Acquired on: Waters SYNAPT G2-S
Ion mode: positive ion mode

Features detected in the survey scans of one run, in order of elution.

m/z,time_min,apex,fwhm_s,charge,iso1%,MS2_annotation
713.9505,11.43,2.6e3,58,-,-,
725.4691,11.49,2.8e3,44,-,-,
755.4821,11.57,3.9e3,44,-,-,
692.4425,11.57,2.8e3,44,-,-,
698.4544,11.57,2.4e3,37,-,-,
776.4897,11.57,2.3e3,37,-,-,
746.4807,11.57,2.3e3,32,-,-,
822.5357,11.57,2.3e3,44,-,-,
741.4795,11.57,2.3e3,57,-,-,
688.4433,11.57,2.2e3,53,-,-,
709.4619,11.57,2.1e3,49,-,-,
732.4532,11.63,2.5e3,53,-,-,
803.5059,11.63,2.3e3,42,-,-,
767.4880,11.63,2.3e3,41,-,-,
771.4960,11.63,2.1e3,41,-,-,
685.4345,11.69,1.1e4,16,-,-,
830.5323,11.69,3.7e3,20,-,-,
728.4544,11.69,2.1e3,32,-,-,
687.4345,11.69,2.1e3,34,-,-,
681.4365,11.77,2.2e3,24,-,-,
745.4865,11.83,3.0e3,37,-,-,
792.4996,12.53,2.2e3,40,-,-,
124.0874,13.20,1.4e4,49,-,-,
103.9559,13.26,1.8e4,22,-,-,
144.9825,13.26,1.1e4,22,-,-,
105.9540,13.26,8.4e3,22,-,-,
146.9805,13.26,4.5e3,26,-,-,
229.1412,13.34,4.0e3,110,-,-,
217.1049,13.34,3.1e3,151,-,-,
828.5484,13.41,1.6e4,17,-,-,C46H80NO8P [M+Na]+
782.5661,13.41,1.5e4,21,-,-,
760.5829,13.41,1.3e4,17,1,45,C42H82NO8P [M+H]+
806.5687,13.41,1.1e4,26,1,47,
844.5243,13.41,9.9e3,17,1,38,
780.5477,13.41,4.5e3,21,-,-,
769.4803,13.41,4.3e3,17,-,-,
810.5933,13.41,3.8e3,17,1,62,
754.4697,13.41,3.8e3,17,-,-,
735.3540,13.41,3.6e3,21,-,-,
743.4669,13.41,3.5e3,25,-,-,
194.1177,13.41,3.1e3,26,-,-,
767.4758,13.41,2.9e3,22,-,-,
773.4987,13.41,2.8e3,45,-,-,
703.5677,13.41,2.6e3,24,-,-,
777.4785,13.41,2.5e3,22,-,-,
734.8215,13.41,2.4e3,46,-,-,
778.4958,13.41,2.4e3,22,-,-,
122.9642,13.55,1.2e4,12,-,-,
137.9645,13.55,4.7e3,16,-,-,
246.8628,13.55,3.2e3,16,-,-,
113.9640,13.61,6.3e4,35,1,4,
141.9590,13.61,1.2e4,32,-,-,
111.9686,13.61,3.5e3,32,-,-,
241.8841,13.69,7.5e3,17,-,-,
213.8891,13.75,5.2e3,20,-,-,
184.8852,13.75,2.9e3,20,-,-,
131.9302,13.75,2.6e3,20,-,-,
156.8901,13.75,2.5e3,24,-,-,
137.9880,13.96,2.5e4,51,1,7,
262.8577,13.96,2.7e3,53,-,-,
